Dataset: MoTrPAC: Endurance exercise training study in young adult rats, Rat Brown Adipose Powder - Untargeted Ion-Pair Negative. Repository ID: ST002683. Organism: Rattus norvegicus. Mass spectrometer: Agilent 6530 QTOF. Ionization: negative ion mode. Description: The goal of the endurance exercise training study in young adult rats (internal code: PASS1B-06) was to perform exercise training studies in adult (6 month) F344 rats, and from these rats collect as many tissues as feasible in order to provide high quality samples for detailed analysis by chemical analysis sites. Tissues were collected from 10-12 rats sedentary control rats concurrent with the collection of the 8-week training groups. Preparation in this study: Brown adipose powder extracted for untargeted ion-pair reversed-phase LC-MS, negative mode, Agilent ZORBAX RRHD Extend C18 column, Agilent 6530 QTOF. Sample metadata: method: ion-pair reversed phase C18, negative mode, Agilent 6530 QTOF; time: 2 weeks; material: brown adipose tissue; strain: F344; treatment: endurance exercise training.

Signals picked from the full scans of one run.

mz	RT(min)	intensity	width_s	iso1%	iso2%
415.979	5.37	2.8e3	39	-	-
349.940	5.37	2.5e3	48	-	-
497.982	5.37	2.5e3	64	-	-
415.062	5.38	5.5e3	5	-	-
432.982	5.38	4.3e3	5	-	-
491.964	5.38	2.8e3	55	-	-
448.923	5.40	2.1e3	28	-	-
293.018	5.42	3.8e3	10	-	-
375.020	5.43	4.2e3	8	-	-
247.964	5.43	3.3e3	8	-	-
250.974	5.43	3.0e3	7	-	-
462.926	5.43	2.7e3	67	-	-
135.030	5.45	6.6e3	7	-	-
241.011	5.45	3.0e3	4	-	-
332.973	5.45	2.5e3	8	-	-
423.927	5.45	2.4e3	4	-	-
405.951	5.45	2.2e3	5	-	-
331.981	5.47	2.9e3	39	-	-
527.913	5.47	2.1e3	19	-	-
249.978	5.52	1.0e4	95	-	-
841.246	5.52	2.2e3	9	-	-
373.991	5.53	2.2e3	83	-	-
388.979	5.55	7.7e3	5	-	-
371.007	5.55	6.2e3	6	-	-
599.996	5.55	5.2e3	4	-	-
453.010	5.55	4.8e3	6	-	-
437.045	5.55	4.1e3	6	-	-
621.977	5.55	3.1e3	5	43	-
470.982	5.55	3.0e3	5	-	-
443.895	5.55	2.7e3	10	-	-
651.070	5.55	2.2e3	4	-	-
561.928	5.55	2.1e3	4	-	-
421.936	5.55	2.1e3	9	-	-
445.991	5.57	6.5e3	6	-	-
431.029	5.57	5.6e3	5	-	-
390.972	5.57	4.4e3	10	-	-
467.974	5.57	4.2e3	5	34	-
385.971	5.57	3.5e3	6	-	-
403.981	5.57	3.3e3	4	-	-
504.935	5.57	3.2e3	51	-	-
543.958	5.57	2.5e3	5	-	-
549.966	5.57	2.4e3	9	46	-
405.975	5.57	2.4e3	6	-	-
386.979	5.57	2.1e3	5	-	-
407.953	5.57	2.1e3	5	-	-
503.944	5.57	2.1e3	6	-	-
544.148	5.58	2.7e3	4	-	-
214.989	5.58	2.6e3	6	-	-
318.998	5.58	2.4e3	7	-	-
258.983	5.58	2.2e3	4	-	-
442.073	5.58	2.1e3	4	-	-
422.932	5.60	5.2e3	38	-	-
558.162	5.60	2.8e3	5	-	-
560.178	5.60	2.6e3	6	-	-
464.920	5.60	2.4e3	32	-	-
320.901	5.60	2.2e3	38	-	-
232.976	5.62	5.0e3	39	-	-
362.292	5.62	2.9e3	6	-	-
209.964	5.62	2.3e3	31	-	-
211.959	5.62	2.2e3	38	-	-
227.921	5.62	2.1e3	26	-	-
118.925	5.63	4.5e3	67	-	-
433.176	5.63	3.4e3	7	-	-
363.921	5.63	2.7e3	15	-	-
258.864	5.63	2.2e3	4	-	-
201.957	5.65	2.7e3	17	-	-
485.031	5.67	2.5e3	7	-	-
561.915	5.67	2.3e3	12	-	-
288.950	5.68	5.4e3	8	-	-
436.953	5.68	2.6e3	9	-	-
132.924	5.70	9.6e3	14	-	-
129.020	5.70	9.4e3	5	-	-
363.974	5.70	7.7e3	8	18	-
303.953	5.70	7.6e3	9	-	-
449.974	5.70	7.3e3	6	-	-
399.939	5.70	6.0e3	7	-	-
417.949	5.70	6.0e3	7	-	-
445.977	5.70	4.2e3	9	-	-
202.929	5.70	3.4e3	7	-	-
342.924	5.70	3.1e3	5	-	-
385.957	5.70	3.0e3	7	-	-
270.978	5.70	2.8e3	8	-	-
593.946	5.70	2.6e3	10	-	-
352.981	5.70	2.6e3	10	-	-
517.961	5.70	2.5e3	6	-	-
518.889	5.70	2.5e3	8	-	-
345.962	5.70	2.5e3	10	-	-
424.925	5.70	2.4e3	7	-	-
308.989	5.70	2.4e3	6	-	-
323.958	5.70	2.4e3	8	-	-
365.035	5.70	2.2e3	6	-	-
344.920	5.70	2.1e3	5	-	-
545.940	5.70	2.1e3	10	-	-
337.015	5.70	2.1e3	8	-	-
382.030	5.72	1.0e4	7	-	-
496.025	5.72	8.9e3	6	22	35
493.017	5.72	8.5e3	5	-	-
99.009	5.72	7.4e3	6	-	-
115.921	5.72	7.1e3	9	-	-
112.988	5.72	6.5e3	6	-	-
595.940	5.72	5.1e3	4	-	-
100.934	5.72	4.9e3	19	-	-
586.098	5.72	4.3e3	5	-	-
302.067	5.72	4.0e3	6	-	-
145.014	5.72	3.9e3	6	-	-
380.030	5.72	3.9e3	7	-	-
593.030	5.72	3.7e3	4	-	-
317.969	5.72	3.6e3	9	-	-
499.952	5.72	3.5e3	6	-	-
369.008	5.72	3.4e3	5	-	-
413.001	5.72	3.2e3	9	-	-
117.929	5.72	3.2e3	36	-	-
402.945	5.72	3.2e3	6	-	-
111.009	5.72	3.2e3	6	-	-
370.953	5.72	3.1e3	9	-	-
349.014	5.72	2.9e3	5	-	-
533.186	5.72	2.9e3	4	-	-
479.914	5.72	2.8e3	12	-	-
331.000	5.72	2.8e3	8	-	-
263.938	5.72	2.6e3	11	-	-
175.025	5.72	2.5e3	4	-	-
589.106	5.72	2.4e3	4	-	-
464.032	5.72	2.4e3	6	-	-
384.976	5.72	2.3e3	6	-	-
575.937	5.72	2.2e3	12	-	-
397.032	5.72	2.2e3	7	-	-
509.964	5.72	2.2e3	6	-	-
479.946	5.72	2.1e3	5	-	-
597.030	5.72	2.1e3	5	-	-
450.999	5.72	2.1e3	5	-	-
481.949	5.73	4.9e3	8	-	-
384.026	5.73	4.5e3	6	-	-
475.010	5.73	4.5e3	6	-	-
399.028	5.73	4.0e3	7	-	-
521.047	5.73	3.2e3	6	-	-
521.961	5.73	3.1e3	7	-	-
434.987	5.75	2.5e3	8	-	-
530.930	5.75	2.1e3	7	-	-
365.920	5.80	6.4e3	10	-	-
227.921	5.80	2.3e3	8	-	-
251.974	5.83	4.9e3	65	-	-
263.994	5.83	4.0e3	39	-	-
119.036	5.87	4.6e3	4	-	-
181.013	5.87	2.4e3	5	-	-
131.945	5.87	2.3e3	5	-	-
103.921	5.88	3.1e3	9	-	-
61.990	5.88	2.1e3	4	-	-
102.977	5.90	7.6e3	5	-	-
327.048	5.90	3.8e3	4	-	-
321.964	5.90	3.0e3	7	29	-
211.959	5.90	2.2e3	11	-	-
491.094	5.92	1.1e4	4	-	-
308.100	5.92	7.2e3	6	13	-
228.946	5.92	3.6e3	9	-	-
437.070	5.92	3.5e3	5	-	-
591.179	5.92	3.4e3	3	-	-
554.150	5.92	2.9e3	4	-	-
455.082	5.92	2.6e3	4	-	-
500.125	5.92	2.5e3	5	-	-
447.960	5.93	8.8e3	4	-	-
483.981	5.93	4.1e3	4	-	-
419.965	5.93	4.1e3	3	-	-
383.047	5.93	3.1e3	8	-	-
290.946	5.93	2.6e3	20	-	-
185.014	5.93	2.2e3	6	-	-
316.035	5.95	9.5e3	5	-	-
759.725	5.95	7.5e3	4	-	-
87.010	5.95	6.7e3	9	-	-
163.026	5.95	5.5e3	5	-	-
401.058	5.95	4.0e3	8	-	-
343.020	5.95	3.7e3	5	-	-
296.009	5.95	3.5e3	4	-	-
396.002	5.95	2.9e3	4	-	-
57.036	5.95	2.9e3	10	-	-
971.644	5.95	2.5e3	4	-	-
419.069	5.95	2.2e3	5	-	-
888.630	5.97	9.4e3	4	-	-
428.849	5.97	7.4e3	9	-	-
790.655	5.97	6.7e3	4	-	-
680.045	5.97	6.4e3	5	-	-
857.701	5.97	4.8e3	5	-	-
737.743	5.97	3.8e3	4	-	-
288.998	5.97	3.0e3	6	-	-
692.679	5.97	2.3e3	4	-	-
635.770	5.97	2.1e3	4	-	-
488.878	5.98	7.9e3	5	-	-
618.163	5.98	6.8e3	5	-	-
101.026	5.98	5.2e3	6	-	-
716.140	5.98	3.3e3	6	-	-
642.774	5.98	2.7e3	7	-	-
586.855	5.98	2.4e3	4	-	-
842.737	6.00	7.0e3	7	-	-
446.820	6.00	6.4e3	6	-	-
728.795	6.00	5.7e3	4	-	-
762.734	6.00	5.5e3	6	-	-
198.919	6.00	4.7e3	8	-	-
836.096	6.00	4.5e3	4	-	-
544.798	6.00	4.3e3	6	-	-
510.860	6.00	4.3e3	5	-	-
800.004	6.00	4.1e3	7	-	-
